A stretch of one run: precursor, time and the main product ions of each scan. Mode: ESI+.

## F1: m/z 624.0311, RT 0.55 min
n;质荷比;相对强度
1;622.0284;100
2;540.0044;11
3;477.9873;5
4;558.0142;4
5;393.9694;3
6;475.9918;3
7;455.9853;2
8;624.0308;2
9;331.9526;2
10;415.9713;2

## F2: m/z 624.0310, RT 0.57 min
n;质荷比;相对强度
1;622.0286;100
2;540.0038;12
3;477.9869;5
4;558.0140;4
5;475.9915;3
6;393.9690;3
7;455.9854;2
8;624.0313;2
9;331.9522;2
10;413.9750;2

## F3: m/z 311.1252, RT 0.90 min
n;质荷比;相对强度
1;216.0531;100
2;198.0435;96
3;152.0356;56
4;170.0468;37
5;188.0587;34
6;217.0549;29
7;234.0633;25
8;208.0970;17
9;114.0891;16
10;206.0652;16

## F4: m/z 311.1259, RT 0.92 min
n;质荷比;相对强度
1;216.0522;100
2;198.0423;88
3;170.0484;34
4;188.0582;30
5;299.1022;30
6;159.0602;27
7;234.0634;24
8;199.0456;17
9;152.0382;15
10;281.0913;14

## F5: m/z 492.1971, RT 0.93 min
n;质荷比;相对强度
1;172.0430;100
2;285.1266;87
3;190.0536;80
4;303.1372;72
5;284.0388;56
6;379.1137;50
7;283.1312;50
8;208.0644;46
9;302.0504;42
10;397.1240;33

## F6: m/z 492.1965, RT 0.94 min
n;质荷比;相对强度
1;190.0530;100
2;172.0431;78
3;303.1372;74
4;285.1259;69
5;284.0403;58
6;283.1302;54
7;208.0650;50
8;379.1118;43
9;397.1233;41
10;302.0504;34

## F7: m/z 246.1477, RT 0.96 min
n;质荷比;相对强度
1;136.0723;100
2;151.0748;85
3;170.0477;45
4;152.0367;39
5;160.0793;33
6;188.0591;29
7;133.0655;28
8;142.0683;21
9;114.0905;21
10;206.0666;14

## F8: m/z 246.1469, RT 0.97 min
n;质荷比;相对强度
1;136.0719;100
2;151.0747;66
3;170.0470;51
4;188.0572;35
5;152.0358;25
6;114.0921;17
7;206.0698;14
8;160.0809;13
9;133.0634;13
10;142.0679;13

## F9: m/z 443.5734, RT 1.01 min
n;质荷比;相对强度
1;300.1037;100
2;232.0248;63
3;301.1004;41
4;214.0145;35
5;251.0571;34
6;233.0425;30
7;299.1036;25
8;320.9572;23
9;188.0373;22
10;170.0469;19

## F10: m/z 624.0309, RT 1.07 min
n;质荷比;相对强度
1;622.0283;100
2;540.0043;13
3;477.9866;6
4;558.0150;4
5;393.9684;3
6;475.9915;3
7;624.0302;3
8;455.9848;3
9;413.9745;2
10;415.9702;2

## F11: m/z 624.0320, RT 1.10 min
n;质荷比;相对强度
1;622.0284;100
2;540.0043;12
3;477.9863;5
4;558.0148;4
5;393.9689;4
6;475.9921;4
7;455.9849;3
8;413.9736;2
9;624.0321;2
10;331.9523;2

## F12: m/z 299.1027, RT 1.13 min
n;质荷比;相对强度
1;151.0738;100
2;152.0392;51
3;114.0923;40
4;142.0699;35
5;133.0625;31
6;188.0596;31
7;170.0480;30
8;160.0796;30
9;206.0633;24
10;186.0162;24

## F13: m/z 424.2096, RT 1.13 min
n;质荷比;相对强度
1;216.0527;100
2;198.0421;96
3;234.0625;33
4;311.1263;26
5;217.0562;8
6;199.0451;7
7;188.0575;7
8;170.0475;6
9;329.1352;6
10;152.0359;5

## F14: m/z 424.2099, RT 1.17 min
n;质荷比;相对强度
1;216.0528;100
2;198.0427;93
3;234.0642;32
4;311.1252;31
5;170.0475;7
6;199.0478;7
7;329.1351;7
8;217.0575;7
9;188.0584;5
10;152.0376;5

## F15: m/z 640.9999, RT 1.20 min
n;质荷比;相对强度
1;602.0205;100
2;518.0032;22
3;622.0239;22
4;311.9477;17
5;411.4364;15
6;383.4593;15
7;359.2460;14
8;476.0143;14
9;447.0645;14
10;541.0679;13

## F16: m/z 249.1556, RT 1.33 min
n;质荷比;相对强度
1;136.0721;100
2;146.0568;17
3;118.0626;16
4;115.9571;14
5;178.9234;10
6;188.0627;9
7;113.9656;9
8;195.1045;9
9;158.0902;8
10;107.9732;8

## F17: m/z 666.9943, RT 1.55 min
n;质荷比;相对强度
1;622.0264;100
2;602.0174;24
3;623.0427;24
4;539.9982;23
5;623.0156;19
6;477.9837;18
7;481.9040;13
8;648.9614;12
9;349.9624;12
10;111.0455;12

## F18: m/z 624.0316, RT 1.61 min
n;质荷比;相对强度
1;622.0287;100
2;540.0047;11
3;477.9872;5
4;558.0148;4
5;475.9913;3
6;393.9685;3
7;455.9858;3
8;624.0308;2
9;413.9747;2
10;415.9698;2

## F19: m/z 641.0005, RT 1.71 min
n;质荷比;相对强度
1;602.0170;100
2;603.0263;21
3;562.0110;17
4;637.9676;17
5;540.0023;16
6;582.0214;16
7;371.9758;15
8;244.1584;15
9;619.9651;13
10;517.9968;13

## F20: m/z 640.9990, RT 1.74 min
n;质荷比;相对强度
1;602.0228;100
2;582.0152;28
3;603.0255;21
4;637.9744;12
5;450.3104;11
6;518.0150;10
7;562.0094;9
8;583.0157;9
9;519.9839;9
10;185.1208;9

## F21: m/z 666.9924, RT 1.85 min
n;质荷比;相对强度
1;622.0263;100
2;540.0016;31
3;586.2161;16
4;477.9774;16
5;553.3288;12
6;465.8082;12
7;602.0174;11
8;603.0228;11
9;622.1135;11
10;373.9626;11

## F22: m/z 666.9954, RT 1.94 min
n;质荷比;相对强度
1;622.0280;100
2;623.0376;23
3;602.0245;21
4;477.9849;15
5;519.9958;15
6;303.1422;12
7;340.0572;11
8;135.9510;11
9;558.0162;11
10;368.7531;11

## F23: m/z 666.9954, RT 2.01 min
n;质荷比;相对强度
1;622.0227;100
2;602.0244;25
3;623.0358;23
4;455.9816;22
5;540.0039;21
6;478.0457;14
7;558.0252;13
8;622.0998;13
9;385.0370;12
10;359.0084;12

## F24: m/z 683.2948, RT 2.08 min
n;质荷比;相对强度
1;622.0238;100
2;683.2928;71
3;166.0860;31
4;216.0938;23
5;233.1231;21
6;374.1697;19
7;232.0893;18
8;112.0490;17
9;432.2020;17
10;283.1001;17

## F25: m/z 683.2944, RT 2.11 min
n;质荷比;相对强度
1;622.0296;100
2;623.0230;31
3;683.2990;26
4;500.2021;23
5;198.0867;19
6;446.2448;18
7;540.0054;18
8;356.1469;17
9;285.1205;16
10;351.1761;16

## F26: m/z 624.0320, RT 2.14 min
n;质荷比;相对强度
1;622.0281;100
2;540.0037;12
3;477.9874;4
4;558.0132;4
5;393.9694;3
6;455.9856;3
7;475.9912;3
8;624.0308;2
9;415.9716;2
10;413.9737;2

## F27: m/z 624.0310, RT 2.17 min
n;质荷比;相对强度
1;622.0283;100
2;540.0038;12
3;477.9870;5
4;558.0135;4
5;393.9676;4
6;475.9915;3
7;455.9841;2
8;413.9745;2
9;415.9704;2
10;624.0292;2

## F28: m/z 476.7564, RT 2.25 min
n;质荷比;相对强度
1;237.1331;100
2;110.0711;87
3;166.0606;57
4;251.1491;40
5;258.1437;37
6;227.1004;34
7;199.1048;33
8;352.1960;32
9;276.1521;30
10;130.0845;30

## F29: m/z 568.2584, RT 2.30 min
n;质荷比;相对强度
1;187.0692;100
2;159.0763;72
3;201.1234;47
4;182.0800;30
5;283.1265;30
6;165.0562;25
7;188.0749;25
8;213.1258;21
9;173.1296;21
10;183.1087;19

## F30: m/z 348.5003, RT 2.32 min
n;质荷比;相对强度
1;129.1003;100
2;173.1264;93
3;110.0704;83
4;175.1149;81
5;141.1000;77
6;202.1170;71
7;209.1045;70
8;143.1117;65
9;181.1290;65
10;120.0804;56

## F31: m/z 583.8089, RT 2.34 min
n;质荷比;相对强度
1;129.1008;100
2;198.0858;46
3;141.0634;44
4;558.0141;42
5;216.0988;36
6;276.1655;28
7;159.0744;26
8;287.1302;26
9;136.0700;20
10;131.0816;20

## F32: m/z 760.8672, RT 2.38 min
n;质荷比;相对强度
1;342.1216;100
2;240.1287;60
3;413.1564;51
4;169.0927;42
5;444.2328;41
6;241.0754;36
7;360.1308;29
8;612.3212;26
9;213.0823;21
10;259.0855;18

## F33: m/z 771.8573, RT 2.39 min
n;质荷比;相对强度
1;413.1553;100
2;342.1217;82
3;360.1313;73
4;259.0862;53
5;240.1282;52
6;169.0928;52
7;141.0979;46
8;241.0780;45
9;771.8614;42
10;195.0705;41

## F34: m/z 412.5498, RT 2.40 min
n;质荷比;相对强度
1;136.0720;100
2;129.0974;82
3;193.0909;52
4;237.1292;47
5;147.1080;40
6;187.1041;40
7;155.1115;39
8;350.2098;35
9;110.0678;34
10;279.0995;34

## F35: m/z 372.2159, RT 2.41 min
n;质荷比;相对强度
1;129.0992;100
2;175.1149;65
3;141.0974;44
4;306.6874;33
5;230.0724;32
6;187.1365;30
7;244.0847;30
8;197.1215;29
9;297.1570;29
10;181.0547;28

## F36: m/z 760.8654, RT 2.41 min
n;质荷比;相对强度
1;342.1214;100
2;169.0924;74
3;240.1264;71
4;365.1849;69
5;110.0692;62
6;758.8511;57
7;444.2351;54
8;488.2703;50
9;677.9451;43
10;408.2177;43

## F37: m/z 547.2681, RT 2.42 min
n;质荷比;相对强度
1;157.1290;100
2;185.1233;69
3;136.0740;32
4;258.1404;24
5;129.0984;22
6;193.0939;22
7;545.3250;19
8;279.0901;18
9;336.1097;17
10;256.1577;16

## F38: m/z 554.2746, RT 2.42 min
n;质荷比;相对强度
1;185.1235;100
2;157.1301;94
3;336.1100;48
4;256.1597;45
5;136.0726;45
6;407.1469;37
7;318.1561;26
8;221.0853;24
9;169.0941;23
10;258.1395;22

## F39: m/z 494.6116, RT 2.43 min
n;质荷比;相对强度
1;187.1022;100
2;244.0867;73
3;175.1149;65
4;259.1333;50
5;375.2283;38
6;276.1602;36
7;343.1532;34
8;131.0776;34
9;110.0680;34
10;474.2895;33

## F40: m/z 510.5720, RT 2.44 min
n;质荷比;相对强度
1;136.0724;100
2;110.0683;84
3;175.1141;57
4;488.2705;49
5;266.1182;38
6;337.1889;37
7;417.2350;35
8;173.0874;34
9;201.0812;30
10;209.0983;27

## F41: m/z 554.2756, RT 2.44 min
n;质荷比;相对强度
1;157.1291;100
2;185.1236;96
3;136.0721;41
4;256.1589;38
5;336.1111;30
6;407.1465;23
7;143.0784;20
8;258.1377;20
9;276.1489;17
10;115.0838;17

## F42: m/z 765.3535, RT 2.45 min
n;质荷比;相对强度
1;209.0977;100
2;110.0703;94
3;765.3525;69
4;337.1864;68
5;436.2176;63
6;365.1851;61
7;342.1256;37
8;746.3642;34
9;408.2260;34
10;157.0914;31

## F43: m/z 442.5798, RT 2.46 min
n;质荷比;相对强度
1;129.0988;100
2;185.0507;61
3;175.1145;57
4;169.0936;49
5;141.0989;37
6;143.0417;32
7;439.2559;31
8;195.0347;30
9;143.1140;30
10;186.0828;29

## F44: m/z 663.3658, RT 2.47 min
n;质荷比;相对强度
1;230.0712;100
2;456.2816;24
3;663.3644;21
4;175.1150;19
5;202.0768;19
6;343.1526;18
7;129.0983;16
8;483.7795;15
9;213.0451;14
10;439.2526;12

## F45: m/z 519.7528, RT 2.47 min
n;质荷比;相对强度
1;129.0992;100
2;198.0832;82
3;141.0620;75
4;120.0775;46
5;159.0721;42
6;276.1633;37
7;216.0927;29
8;113.0696;29
9;374.2322;22
10;187.1380;20

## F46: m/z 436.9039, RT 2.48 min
n;质荷比;相对强度
1;263.1328;100
2;110.0690;60
3;129.0979;60
4;120.0793;41
5;195.0822;37
6;136.0695;34
7;141.0998;34
8;264.1343;29
9;145.0918;26
10;171.1126;25

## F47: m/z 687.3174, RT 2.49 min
n;质荷比;相对强度
1;261.1423;100
2;148.0595;83
3;365.1909;70
4;521.7265;61
5;102.0545;60
6;457.2081;58
7;522.2321;50
8;130.0481;42
9;110.0704;41
10;201.0851;40

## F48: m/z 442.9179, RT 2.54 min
n;质荷比;相对强度
1;344.1855;100
2;217.0772;66
3;248.1558;31
4;189.0825;31
5;441.2367;30
6;129.0999;24
7;330.1583;22
8;147.1092;20
9;345.1883;16
10;215.1343;16

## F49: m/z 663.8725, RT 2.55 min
n;质荷比;相对强度
1;129.0989;100
2;248.1541;91
3;663.8720;75
4;147.1082;44
5;230.1444;23
6;200.1362;20
7;510.2485;20
8;155.1142;19
9;287.1632;19
10;242.1121;18

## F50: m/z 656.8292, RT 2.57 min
n;质荷比;相对强度
1;212.0984;100
2;645.3427;96
3;325.1787;46
4;167.0783;45
5;129.0996;27
6;184.1037;25
7;646.3459;25
8;185.0880;24
9;280.1573;23
10;297.1834;20

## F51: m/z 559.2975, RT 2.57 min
n;质荷比;相对强度
1;201.1191;100
2;229.1134;40
3;357.1697;33
4;197.1247;32
5;313.1786;19
6;202.1217;17
7;214.1494;14
8;101.0692;14
9;246.1396;12
10;358.1718;11

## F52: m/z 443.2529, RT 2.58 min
n;质荷比;相对强度
1;129.0982;100
2;217.0780;92
3;344.1833;83
4;110.0693;79
5;159.0890;63
6;215.1345;55
7;441.2337;51
8;143.1136;49
9;189.0856;43
10;175.1143;42

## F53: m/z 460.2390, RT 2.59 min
n;质荷比;相对强度
1;129.1003;100
2;120.0776;42
3;136.0712;33
4;260.1897;33
5;414.2609;32
6;110.0679;31
7;155.0768;30
8;198.0835;29
9;245.1255;29
10;283.1698;26

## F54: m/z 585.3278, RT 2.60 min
n;质荷比;相对强度
1;230.0759;100
2;129.1014;54
3;230.1483;48
4;300.1906;47
5;185.0548;34
6;202.0811;21
7;298.1389;20
8;213.0488;18
9;169.0957;17
10;141.1010;15

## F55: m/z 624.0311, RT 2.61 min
n;质荷比;相对强度
1;622.0286;100
2;540.0041;11
3;477.9876;4
4;558.0142;4
5;475.9913;3
6;393.9687;3
7;455.9852;2
8;624.0319;2
9;413.9753;2
10;415.9710;2

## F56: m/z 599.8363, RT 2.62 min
n;质荷比;相对强度
1;127.0851;100
2;492.2889;82
3;248.1590;80
4;413.2016;80
5;155.0806;71
6;169.1331;62
7;492.7925;52
8;526.2845;49
9;129.1014;47
10;197.1265;44

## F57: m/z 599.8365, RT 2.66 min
n;质荷比;相对强度
1;233.1454;100
2;102.0549;85
3;441.2461;79
4;129.1008;73
5;217.0794;65
6;199.1777;62
7;120.0785;61
8;147.1108;61
9;199.0684;56
10;127.0852;55

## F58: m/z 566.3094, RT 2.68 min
n;质荷比;相对强度
1;156.0092;100
2;285.0160;94
3;201.1215;16
4;196.1421;15
5;147.1099;13
6;129.0632;11
7;129.0998;11
8;260.1939;11
9;169.1318;10
10;375.2151;10

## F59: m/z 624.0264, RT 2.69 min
n;质荷比;相对强度
1;622.0229;100
2;539.9997;12
3;477.9828;5
4;558.0090;4
5;475.9877;3
6;393.9646;3
7;455.9806;3
8;413.9706;2
9;624.0253;2
10;331.9489;2

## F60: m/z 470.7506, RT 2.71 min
n;质荷比;相对强度
1;120.0781;100
2;446.2500;28
3;233.1581;27
4;207.1076;21
5;181.0929;19
6;248.1540;18
7;147.1093;16
8;129.0990;16
9;282.1382;16
10;199.1021;15

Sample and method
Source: Homo sapiens
MS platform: maXis
Preparation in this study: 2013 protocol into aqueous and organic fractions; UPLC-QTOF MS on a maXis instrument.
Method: organic extract, maXis
Material: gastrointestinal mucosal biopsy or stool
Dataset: Human dataset
Tags: Human, Gastrointestinal tract
